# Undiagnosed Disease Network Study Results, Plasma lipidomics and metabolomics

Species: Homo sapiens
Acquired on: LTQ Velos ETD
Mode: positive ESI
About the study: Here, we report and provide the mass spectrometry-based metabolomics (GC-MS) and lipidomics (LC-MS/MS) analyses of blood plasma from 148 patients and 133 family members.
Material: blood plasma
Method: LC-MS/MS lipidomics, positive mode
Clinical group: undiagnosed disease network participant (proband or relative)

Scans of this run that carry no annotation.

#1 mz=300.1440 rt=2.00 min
<peaks>
  136.0913/17%
  168.0672/41%
  210.2167/19%
  228.2648/15%
  254.1341/24%
  255.7633/13%
  258.1624/30%
  265.0946/20%
  282.1985/100%
  283.1837/100%
</peaks>

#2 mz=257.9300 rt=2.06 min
<peaks>
  90.0858/6%
  141.1725/8%
  169.9656/13%
  186.1037/21%
  198.0818/7%
  216.8961/34%
  226.1355/10%
  229.2401/9%
  239.9666/80%
  241.1958/100%
</peaks>

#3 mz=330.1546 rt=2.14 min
<peaks>
  186.0593/53%
  206.1800/12%
  207.0303/100%
  258.0458/10%
  270.1835/11%
  272.2218/21%
  288.9106/8%
  295.1674/9%
  312.1218/31%
  313.1649/52%
</peaks>

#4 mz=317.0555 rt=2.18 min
<peaks>
  271.0466/100%
  271.9335/4%
  272.9595/3%
  289.0385/46%
  299.0077/74%
  299.9922/8%
  317.0591/41%
</peaks>

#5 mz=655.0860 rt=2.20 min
<peaks>
  317.1850/11%
  339.0600/100%
  377.0791/7%
  557.0328/8%
  609.1270/36%
  618.8443/6%
  623.1453/17%
  637.0965/27%
  638.2537/19%
  646.1069/18%
</peaks>

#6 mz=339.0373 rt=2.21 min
<peaks>
  213.0843/4%
  281.0193/100%
  293.1951/7%
  303.2738/5%
  311.0284/49%
  321.1506/19%
</peaks>

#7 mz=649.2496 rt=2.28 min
<peaks>
  299.0580/100%
  301.0255/7%
  326.0090/6%
  427.0659/7%
  428.0739/21%
  429.0985/14%
  531.1071/11%
  631.1667/23%
</peaks>

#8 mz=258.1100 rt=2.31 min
<peaks>
  104.1067/87%
  124.9996/3%
  184.0731/6%
  258.1114/100%
</peaks>

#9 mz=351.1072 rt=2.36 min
<peaks>
  163.0280/21%
  164.0997/24%
  210.0444/82%
  210.9998/83%
  219.1387/24%
  291.0795/21%
  293.0932/39%
  305.2614/30%
  332.2639/53%
  333.1309/100%
</peaks>

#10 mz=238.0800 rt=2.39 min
<peaks>
  104.0676/28%
  128.0508/100%
  168.9797/78%
  176.9262/46%
  192.1055/20%
  194.9540/20%
  206.2203/17%
  219.0731/25%
  220.0304/92%
  221.2075/20%
</peaks>

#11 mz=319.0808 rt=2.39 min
<peaks>
  166.0500/4%
  188.0702/30%
  214.0863/4%
  255.1125/7%
  256.0964/99%
  273.1221/7%
  274.1070/10%
  284.0912/40%
  301.1190/10%
  302.1020/100%
</peaks>

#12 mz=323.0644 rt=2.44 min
<peaks>
  197.0189/26%
  227.0580/26%
  245.0844/100%
  273.0419/16%
  291.0688/73%
  305.0568/42%
</peaks>

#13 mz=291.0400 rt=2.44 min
<peaks>
  126.9333/8%
  164.9526/12%
  213.0357/69%
  259.0186/100%
  273.0175/11%
</peaks>

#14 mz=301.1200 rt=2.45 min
<peaks>
  237.0501/4%
  240.2325/3%
  241.0972/25%
  255.1128/100%
  283.1077/39%
</peaks>

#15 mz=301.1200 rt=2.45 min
<peaks>
  255.1084/30%
  257.1076/22%
  283.0736/100%
  283.9611/5%
</peaks>

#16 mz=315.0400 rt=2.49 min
<peaks>
  187.1228/5%
  219.0938/7%
  254.1861/7%
  255.1728/6%
  269.1695/8%
  282.9705/100%
  287.0758/34%
  297.0565/52%
</peaks>

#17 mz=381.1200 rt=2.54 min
<peaks>
  293.0813/4%
  309.3309/4%
  321.1096/31%
  323.1300/100%
  323.9710/6%
  334.2518/6%
  345.2107/8%
  349.2083/12%
  363.1351/34%
  364.1686/5%
</peaks>

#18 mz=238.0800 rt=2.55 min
<peaks>
  118.9868/1%
  127.0348/1%
  141.0512/1%
  169.0458/12%
  175.0602/1%
  238.0784/100%
</peaks>

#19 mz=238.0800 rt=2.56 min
<peaks>
  105.0933/9%
  129.0884/8%
  164.0709/52%
  168.9896/100%
  177.1763/12%
  195.1267/12%
  205.1207/16%
  206.0797/33%
  219.9181/52%
  221.2585/9%
</peaks>

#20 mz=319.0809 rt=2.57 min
<peaks>
  136.0554/18%
  137.0162/8%
  193.0197/8%
  231.2006/9%
  254.9452/9%
  277.0279/12%
  283.2394/7%
  287.1934/9%
  301.1384/40%
  302.1124/100%
</peaks>

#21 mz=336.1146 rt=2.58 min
<peaks>
  165.0396/22%
  254.2993/100%
  290.1137/45%
  291.0634/36%
  293.1584/35%
  304.1359/24%
  318.2179/51%
  319.3548/19%
  321.2442/74%
  322.2193/48%
</peaks>

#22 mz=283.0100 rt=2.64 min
<peaks>
  89.0130/67%
  132.9935/76%
  177.0598/100%
  195.1418/26%
  209.1311/8%
  221.2179/9%
  239.1693/21%
  251.1177/11%
  265.1993/52%
  266.1500/12%
</peaks>

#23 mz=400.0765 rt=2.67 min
<peaks>
  152.0734/27%
  153.0636/3%
  168.0156/21%
  170.0587/27%
  216.0582/31%
  304.1895/7%
  336.1084/100%
  354.2587/5%
  368.2510/13%
  383.2221/5%
</peaks>

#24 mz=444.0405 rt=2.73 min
<peaks>
  362.1008/15%
  369.1693/10%
  379.1167/9%
  380.1291/10%
  395.1210/12%
  412.1444/14%
  424.0595/13%
  425.1605/16%
  426.4280/21%
  427.1964/100%
</peaks>

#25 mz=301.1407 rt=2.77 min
<peaks>
  165.0019/29%
  199.0352/17%
  237.0747/18%
  240.2505/100%
  241.1399/29%
  255.1813/33%
  257.1633/35%
  269.1660/46%
  283.0489/97%
  284.1002/42%
</peaks>

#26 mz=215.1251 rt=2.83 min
<peaks>
  95.0187/26%
  96.9950/30%
  101.0421/32%
  119.0463/95%
  136.9587/24%
  153.0496/45%
  165.1286/28%
  173.1734/19%
  183.1142/86%
  197.0761/100%
</peaks>

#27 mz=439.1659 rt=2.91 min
<peaks>
  349.0729/6%
  385.0230/15%
  391.0826/100%
  403.0129/3%
  421.0635/14%
</peaks>

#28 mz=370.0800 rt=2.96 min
<peaks>
  152.0248/33%
  184.0688/32%
  184.9804/44%
  185.9810/100%
  284.9205/24%
  335.1296/88%
  336.1480/64%
  337.0245/41%
  338.2133/24%
  353.0373/26%
</peaks>

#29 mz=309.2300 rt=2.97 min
<peaks>
  117.0908/100%
  129.0729/11%
  170.0487/15%
  171.1200/11%
  175.1326/14%
  220.0679/18%
  221.0714/36%
  222.0754/48%
  239.0823/41%
  240.0847/65%
</peaks>

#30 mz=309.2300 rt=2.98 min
<peaks>
  100.9978/7%
  114.9737/8%
  116.9945/100%
  175.0139/90%
  193.0316/31%
  233.0714/36%
  251.0968/30%
  277.1492/5%
  291.2223/13%
</peaks>

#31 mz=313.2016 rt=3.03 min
<peaks>
  138.0125/100%
  155.0643/49%
  239.2063/3%
  253.2264/4%
  255.1529/5%
  271.1987/6%
  295.3384/19%
</peaks>

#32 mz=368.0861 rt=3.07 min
<peaks>
  92.1040/1%
  94.1117/1%
  121.9972/2%
  151.9507/11%
  184.0243/18%
  334.0381/6%
  335.1430/12%
  336.1246/1%
  348.2065/1%
  368.0810/100%
</peaks>

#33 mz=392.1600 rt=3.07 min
<peaks>
  203.0434/67%
  204.0468/100%
  311.8277/7%
</peaks>

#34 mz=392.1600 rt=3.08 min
<peaks>
  187.1095/10%
  188.1187/5%
  202.2214/7%
  203.0609/100%
  204.0121/73%
</peaks>

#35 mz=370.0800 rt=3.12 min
<peaks>
  152.0205/53%
  153.0752/20%
  185.0628/44%
  186.1703/100%
  257.1513/13%
  334.1115/20%
  335.1624/58%
  336.1329/43%
  337.1075/16%
  337.7664/13%
</peaks>

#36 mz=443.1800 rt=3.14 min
<peaks>
  126.1276/100%
  127.1309/6%
  377.1836/14%
  378.1870/6%
  379.1809/94%
  443.1793/9%
</peaks>

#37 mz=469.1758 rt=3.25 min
<peaks>
  361.0552/3%
  403.1024/4%
  415.0617/11%
  421.0912/100%
  451.0627/12%
</peaks>

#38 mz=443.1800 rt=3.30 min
<peaks>
  126.1276/100%
  127.1308/6%
  377.1833/13%
  378.1867/7%
  379.1808/91%
  443.1792/7%
</peaks>

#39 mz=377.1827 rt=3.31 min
<peaks>
  126.0469/100%
  341.2371/18%
  359.1156/10%
</peaks>

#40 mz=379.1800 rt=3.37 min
<peaks>
  126.0375/100%
  127.1185/3%
  170.1582/5%
  172.1146/3%
  341.2693/19%
  361.1825/16%
  379.1778/17%
</peaks>

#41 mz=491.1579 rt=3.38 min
<peaks>
  455.1072/100%
  456.1048/9%
  473.0327/10%
</peaks>

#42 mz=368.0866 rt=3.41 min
<peaks>
  92.0683/18%
  122.0785/18%
  151.9762/73%
  184.0300/100%
  185.1085/13%
  334.1198/65%
  335.1709/100%
  336.2673/22%
  350.3553/28%
  351.1739/21%
</peaks>

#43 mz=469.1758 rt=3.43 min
<peaks>
  403.1471/5%
  415.0073/11%
  421.0742/100%
  451.0755/16%
  451.7373/4%
</peaks>

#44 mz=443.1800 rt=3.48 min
<peaks>
  126.1276/100%
  127.1309/4%
  362.8412/3%
  377.1835/13%
  378.1872/3%
  379.1807/89%
  443.1840/7%
</peaks>

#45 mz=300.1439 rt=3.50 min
<peaks>
  86.0808/23%
  194.0523/9%
  197.0491/9%
  240.0640/20%
  241.1343/9%
  243.9698/17%
  255.2413/9%
  265.1021/19%
  282.1589/75%
  283.0681/100%
</peaks>

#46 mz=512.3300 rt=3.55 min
<peaks>
  104.1067/35%
  184.0731/100%
  431.7867/4%
  494.3238/12%
  512.3340/69%
</peaks>

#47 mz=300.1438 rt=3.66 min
<peaks>
  164.9290/8%
  168.0335/9%
  216.1591/11%
  240.2556/7%
  242.2902/7%
  254.2148/7%
  258.1707/11%
  265.2646/17%
  282.1887/45%
  283.0749/100%
</peaks>

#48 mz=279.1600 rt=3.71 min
<peaks>
  96.0805/79%
  149.0231/18%
  165.9778/100%
  167.9930/4%
</peaks>

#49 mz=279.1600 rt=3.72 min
<peaks>
  96.0577/36%
  148.9448/26%
  205.0006/100%
  261.1490/7%
</peaks>

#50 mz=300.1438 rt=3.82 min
<peaks>
  101.0816/3%
  137.9170/5%
  212.1414/4%
  240.2368/7%
  241.1314/3%
  265.1581/4%
  268.2228/6%
  282.2155/29%
  283.2065/100%
</peaks>

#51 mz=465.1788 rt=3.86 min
<peaks>
  331.1314/6%
  387.1335/63%
  409.0728/58%
  433.1165/100%
  447.2779/5%
</peaks>

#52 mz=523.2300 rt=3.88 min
<peaks>
  403.3307/11%
  424.8738/26%
  433.3156/10%
  463.1116/29%
  464.4603/20%
  465.1329/100%
  491.3475/9%
  504.5153/15%
  505.2096/43%
  505.9198/6%
</peaks>

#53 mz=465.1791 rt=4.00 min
<peaks>
  331.1157/5%
  387.1862/62%
  409.0922/63%
  433.1057/100%
</peaks>

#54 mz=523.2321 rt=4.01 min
<peaks>
  310.0884/3%
  403.2355/7%
  424.7628/7%
  427.1922/11%
  463.1917/59%
  465.1534/93%
  479.5097/4%
  487.1980/67%
  505.0910/100%
  515.0460/7%
</peaks>

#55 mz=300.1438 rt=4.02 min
<peaks>
  254.3141/8%
  282.1502/35%
  283.1666/100%
</peaks>

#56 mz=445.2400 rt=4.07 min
<peaks>
  341.3235/8%
  369.3298/10%
  379.1958/11%
  385.0835/17%
  387.2242/10%
  409.3221/49%
  426.7037/9%
  427.3694/100%
  428.3320/20%
  429.1042/95%
</peaks>

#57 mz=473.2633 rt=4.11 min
<peaks>
  341.2913/19%
  357.2640/34%
  409.3184/76%
  413.4444/29%
  415.3003/28%
  427.3719/22%
  429.2912/20%
  431.7750/26%
  437.4881/60%
  455.2560/100%
</peaks>

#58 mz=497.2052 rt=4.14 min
<peaks>
  196.9531/12%
  401.1171/44%
  419.0772/100%
  440.0369/6%
  441.0952/9%
  447.0738/24%
  465.0656/60%
  479.0804/28%
</peaks>

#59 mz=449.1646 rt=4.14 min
<peaks>
  126.1277/37%
  258.0768/3%
  389.2103/11%
  411.1925/100%
  412.1953/15%
  413.1919/20%
  449.1664/22%
</peaks>

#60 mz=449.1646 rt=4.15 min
<peaks>
  411.1078/100%
  412.1217/21%
  413.1111/26%
</peaks>

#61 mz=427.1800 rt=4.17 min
<peaks>
  126.1276/100%
  127.1309/12%
  378.1873/3%
  379.1810/11%
  427.1844/45%
</peaks>

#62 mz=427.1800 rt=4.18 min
<peaks>
  126.0691/69%
  337.1358/10%
  377.1454/16%
  378.1599/34%
  379.1492/100%
  389.1620/31%
  390.1693/11%
  391.1544/8%
  408.1823/11%
  409.1418/37%
</peaks>

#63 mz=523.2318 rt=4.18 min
<peaks>
  385.2080/4%
  427.1914/11%
  463.0291/39%
  465.0649/100%
  485.0633/4%
  487.1324/58%
  505.0558/55%
</peaks>

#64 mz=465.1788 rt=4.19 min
<peaks>
  331.0927/5%
  387.1055/65%
  409.0211/62%
  433.0737/100%
</peaks>

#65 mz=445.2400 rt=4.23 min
<peaks>
  253.1832/12%
  359.6864/11%
  379.3238/21%
  385.1809/17%
  387.1917/18%
  409.0777/19%
  427.2959/100%
  427.8990/25%
  429.0577/93%
  436.7870/13%
</peaks>

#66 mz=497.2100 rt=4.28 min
<peaks>
  97.0046/18%
  167.0467/9%
  189.0311/20%
  197.0573/54%
  241.0626/14%
  245.0937/100%
  301.1561/39%
  401.2086/57%
  419.2192/17%
  447.1694/13%
</peaks>

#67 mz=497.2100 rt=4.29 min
<peaks>
  196.9992/12%
  401.1823/44%
  419.1496/100%
  440.0820/11%
  441.0944/9%
  447.1129/24%
  465.1335/57%
  479.1281/27%
</peaks>

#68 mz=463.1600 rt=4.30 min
<peaks>
  275.0078/13%
  351.0391/19%
  407.1018/100%
  463.1642/30%
</peaks>

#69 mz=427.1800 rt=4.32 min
<peaks>
  126.1276/100%
  127.1309/12%
  378.1870/3%
  379.1808/10%
  427.1842/45%
</peaks>

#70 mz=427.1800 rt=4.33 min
<peaks>
  126.0466/66%
  127.0467/6%
  337.1273/11%
  377.1912/16%
  378.1316/16%
  379.1416/100%
  389.1599/32%
  390.1896/8%
  391.1681/10%
  409.1523/40%
</peaks>

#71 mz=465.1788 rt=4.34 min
<peaks>
  331.1528/5%
  387.1666/69%
  409.1155/68%
  433.1408/100%
</peaks>

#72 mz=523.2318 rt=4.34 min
<peaks>
  463.1533/10%
  465.1191/100%
  487.1303/10%
  505.0562/16%
</peaks>

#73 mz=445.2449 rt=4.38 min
<peaks>
  287.3273/13%
  297.2119/14%
  301.2169/13%
  385.2308/20%
  387.2547/22%
  409.1728/18%
  427.2333/100%
  427.9580/26%
  429.1011/62%
  436.7629/15%
</peaks>

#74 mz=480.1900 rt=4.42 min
<peaks>
  179.0470/3%
  351.0386/11%
  407.1016/100%
  463.1639/44%
  480.1933/6%
</peaks>

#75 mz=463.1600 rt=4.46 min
<peaks>
  275.0075/9%
  351.0386/17%
  407.1013/100%
  463.1637/29%
</peaks>

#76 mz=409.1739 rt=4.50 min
<peaks>
  175.0334/14%
  233.0637/11%
  244.9750/9%
  331.0588/48%
  349.0925/7%
  352.0456/17%
  353.0634/20%
  377.0164/100%
  390.1546/8%
  391.2129/26%
</peaks>

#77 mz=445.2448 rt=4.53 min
<peaks>
  157.0222/28%
  241.1961/20%
  254.2932/21%
  312.2414/25%
  341.0265/19%
  401.0040/26%
  402.9983/23%
  409.1601/36%
  427.2521/98%
  429.0664/100%
</peaks>

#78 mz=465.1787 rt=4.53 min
<peaks>
  331.1552/5%
  387.2111/66%
  409.1237/36%
  433.1427/100%
</peaks>

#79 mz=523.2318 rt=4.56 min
<peaks>
  347.3172/8%
  348.2437/15%
  361.2298/6%
  463.0491/9%
  465.1981/100%
  467.0871/8%
  486.8907/10%
  504.7135/13%
  505.3511/8%
  506.3719/8%
</peaks>

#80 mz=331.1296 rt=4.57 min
<peaks>
  83.0482/10%
  174.9283/65%
  180.9482/6%
  200.9715/10%
  226.9868/9%
  230.9894/45%
  274.9734/100%
  313.1341/5%
</peaks>

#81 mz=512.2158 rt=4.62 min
<peaks>
  184.0810/7%
  413.7980/5%
  452.2093/5%
  453.0776/4%
  456.0974/4%
  467.1982/4%
  468.3382/4%
  494.1890/33%
  495.1310/100%
  503.4587/4%
</peaks>

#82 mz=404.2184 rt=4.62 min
<peaks>
  91.9555/33%
  139.0907/46%
  164.9290/100%
  185.0077/37%
  210.7528/36%
  266.8730/70%
  349.0590/99%
  362.8552/38%
  382.3365/37%
</peaks>

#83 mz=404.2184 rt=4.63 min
<peaks>
  233.1618/13%
  303.2154/16%
  306.8251/20%
  345.8826/22%
  349.0837/28%
  359.2371/14%
  368.7421/44%
  385.2700/40%
  386.2918/100%
  387.2135/91%
</peaks>

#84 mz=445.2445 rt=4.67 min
<peaks>
  209.1007/20%
  223.1214/35%
  261.1852/16%
  333.3479/21%
  343.0923/28%
  385.8936/55%
  386.8704/39%
  427.2851/100%
  428.5213/34%
  429.1371/69%
</peaks>

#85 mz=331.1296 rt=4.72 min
<peaks>
  83.0238/9%
  101.0316/4%
  174.9194/57%
  180.9898/8%
  226.9737/10%
  230.9789/46%
  274.9892/100%
  313.2589/10%
</peaks>

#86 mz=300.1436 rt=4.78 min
<peaks>
  90.0782/9%
  140.1168/10%
  167.0272/7%
  212.2237/9%
  234.0670/7%
  239.1852/11%
  258.1555/13%
  282.1781/73%
  283.1109/100%
  284.1327/6%
</peaks>

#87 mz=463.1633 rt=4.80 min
<peaks>
  274.9794/9%
  343.0679/4%
  351.0484/3%
  407.0333/100%
  427.3841/5%
  445.0673/30%
  446.1427/4%
  454.8279/15%
</peaks>

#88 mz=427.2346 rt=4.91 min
<peaks>
  126.1275/100%
  127.1308/5%
  328.8337/30%
  379.1804/11%
</peaks>

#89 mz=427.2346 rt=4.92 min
<peaks>
  126.0365/63%
  269.0945/63%
  328.9135/39%
  343.1418/18%
  379.1655/67%
  380.2114/15%
  389.2665/24%
  391.4063/20%
  409.2228/100%
  410.3342/36%
</peaks>

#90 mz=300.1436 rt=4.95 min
<peaks>
  167.8913/13%
  170.1208/13%
  226.0777/13%
  237.1453/18%
  240.1083/17%
  241.0689/27%
  254.1711/28%
  272.1034/15%
  282.2386/64%
  283.1927/100%
</peaks>

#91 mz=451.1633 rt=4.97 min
<peaks>
  331.0266/7%
  376.9461/3%
  387.0565/74%
  394.9958/100%
  432.4625/3%
  433.0799/64%
</peaks>

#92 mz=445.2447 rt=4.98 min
<peaks>
  135.1189/5%
  284.8698/26%
  300.1440/13%
  308.8440/7%
  343.1316/25%
  359.0217/8%
  364.8387/19%
  385.1767/10%
  427.3195/7%
  445.2439/100%
</peaks>

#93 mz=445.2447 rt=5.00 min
<peaks>
  343.2092/9%
  347.0288/9%
  357.1809/9%
  384.7169/10%
  385.3851/13%
  387.0815/9%
  409.3241/14%
  427.2021/100%
  428.2278/9%
  429.1034/75%
</peaks>

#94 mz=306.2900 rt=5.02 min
<peaks>
  125.0639/6%
  169.0798/3%
  177.1270/3%
  207.1096/9%
  219.9884/34%
  238.1448/100%
  247.2366/5%
  270.3261/3%
  289.0934/39%
</peaks>

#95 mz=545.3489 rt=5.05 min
<peaks>
  393.9596/31%
  450.1261/51%
  485.1434/52%
  487.1681/25%
  488.9702/100%
  494.5454/18%
  509.5887/20%
  526.3293/20%
  527.2372/95%
  528.1192/54%
</peaks>

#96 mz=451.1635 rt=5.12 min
<peaks>
  331.1630/6%
  387.1885/70%
  394.2709/4%
  395.0949/100%
  433.1253/62%
</peaks>

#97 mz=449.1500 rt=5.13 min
<peaks>
  147.1167/4%
  260.9921/36%
  328.8335/5%
  337.0233/31%
  393.0861/100%
  431.3519/5%
  449.1474/89%
</peaks>

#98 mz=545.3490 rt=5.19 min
<peaks>
  385.1789/18%
  423.3738/22%
  485.2100/27%
  486.5205/22%
  487.3466/22%
  489.1042/100%
  508.8839/17%
  513.3947/33%
  527.4502/46%
  528.3176/49%
</peaks>

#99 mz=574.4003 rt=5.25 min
<peaks>
  114.9894/32%
  126.0190/38%
  161.0764/33%
  184.0737/100%
  257.0576/33%
  300.9135/38%
  428.2404/47%
  431.2426/33%
  480.5871/33%
  493.7435/79%
</peaks>

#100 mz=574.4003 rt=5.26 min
<peaks>
  487.1564/58%
  507.5633/41%
  511.0782/24%
  514.0831/36%
  515.0601/27%
  541.3279/22%
  555.4420/30%
  556.3638/100%
  557.1589/87%
  565.5909/41%
</peaks>

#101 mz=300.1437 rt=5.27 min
<peaks>
  195.0923/20%
  199.2334/24%
  211.9815/17%
  239.2373/12%
  240.9037/12%
  255.7319/12%
  265.2982/24%
  282.0702/100%
  283.1652/98%
  284.0445/22%
</peaks>

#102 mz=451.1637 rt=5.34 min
<peaks>
  387.0362/14%
  395.0040/100%
  433.0978/15%
  442.6902/4%
</peaks>

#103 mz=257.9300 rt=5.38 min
<peaks>
  123.8840/12%
  179.0991/7%
  198.1365/35%
  199.2200/8%
  204.2552/9%
  215.2013/23%
  216.2384/12%
  223.2425/8%
  240.2707/62%
  241.2295/100%
</peaks>

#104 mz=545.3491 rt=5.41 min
<peaks>
  209.0805/20%
  263.2422/18%
  437.0096/20%
  471.4370/20%
  478.4865/37%
  485.1368/40%
  489.2172/27%
  526.7484/16%
  527.4162/100%
  536.3842/26%
</peaks>

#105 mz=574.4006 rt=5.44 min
<peaks>
  101.9698/54%
  103.9304/52%
  184.0740/76%
  258.8971/58%
  272.0935/52%
  287.2943/62%
  367.8033/65%
  417.1278/55%
  493.7393/100%
  533.0691/91%
</peaks>

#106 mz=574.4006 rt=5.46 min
<peaks>
  487.3450/21%
  489.0221/28%
  542.1403/36%
  555.4856/54%
  556.3239/65%
  557.2607/100%
  562.2256/18%
  563.3164/19%
  565.4173/25%
  574.4088/73%
</peaks>

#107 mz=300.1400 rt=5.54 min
<peaks>
  71.0317/10%
  90.0794/10%
  114.1091/17%
  168.2026/12%
  225.1552/9%
  240.1091/19%
  254.2377/16%
  259.0935/9%
  264.3269/11%
  283.2838/100%
</peaks>

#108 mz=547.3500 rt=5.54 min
<peaks>
  133.0853/21%
  284.8691/100%
  306.8518/56%
  319.2632/9%
  386.8151/18%
  404.8792/9%
  427.7996/10%
  449.4256/10%
  453.5535/9%
  466.7846/11%
</peaks>

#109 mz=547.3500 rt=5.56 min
<peaks>
  284.9026/17%
  448.9156/30%
  487.2290/75%
  488.4542/19%
  503.5423/14%
  515.4932/20%
  528.7094/17%
  529.3680/75%
  530.4125/100%
  535.6730/14%
</peaks>

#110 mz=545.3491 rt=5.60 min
<peaks>
  211.0699/25%
  244.9078/27%
  278.8476/19%
  395.3517/16%
  403.9166/46%
  457.0101/21%
  485.1947/16%
  486.2073/17%
  527.2357/100%
  528.8558/18%
</peaks>

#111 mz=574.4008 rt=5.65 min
<peaks>
  452.8022/31%
  471.1388/22%
  488.2613/28%
  489.1648/23%
  511.2906/22%
  538.3876/24%
  542.3879/19%
  556.1455/100%
  557.3212/66%
  563.4584/36%
</peaks>

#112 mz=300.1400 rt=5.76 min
<peaks>
  99.0967/7%
  168.0354/10%
  182.9922/7%
  226.1098/8%
  239.9980/31%
  242.1524/7%
  244.1912/17%
  258.3070/6%
  281.9809/91%
  283.1252/100%
</peaks>

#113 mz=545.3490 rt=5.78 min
<peaks>
  184.0656/24%
  238.1830/16%
  342.1478/21%
  355.4387/16%
  411.1779/21%
  501.5209/21%
  510.4942/17%
  526.6760/30%
  527.3698/100%
  533.9810/19%
</peaks>

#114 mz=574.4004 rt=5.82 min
<peaks>
  431.3113/32%
  451.4098/33%
  452.4910/78%
  455.2179/37%
  487.3700/70%
  520.5994/35%
  542.3321/34%
  555.6566/42%
  556.5416/100%
  557.5005/54%
</peaks>

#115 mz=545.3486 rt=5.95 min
<peaks>
  167.0179/10%
  186.0397/16%
  235.1309/14%
  388.2171/22%
  459.4435/14%
  472.7779/11%
  485.2629/6%
  491.2051/13%
  509.3729/14%
  527.4005/100%
</peaks>

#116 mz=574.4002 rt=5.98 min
<peaks>
  431.2037/24%
  487.3574/43%
  488.2932/33%
  511.3123/25%
  531.9907/19%
  538.3797/62%
  542.3634/35%
  555.4142/55%
  556.4160/100%
  563.4617/42%
</peaks>

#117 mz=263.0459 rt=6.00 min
<peaks>
  135.1322/6%
  137.0539/8%
  140.8841/6%
  165.0673/9%
  175.2151/5%
  185.1155/5%
  189.1678/5%
  205.0020/6%
  217.2550/6%
  245.1936/100%
</peaks>

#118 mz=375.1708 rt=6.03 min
<peaks>
  263.0467/45%
  319.1091/100%
  375.1721/63%
</peaks>
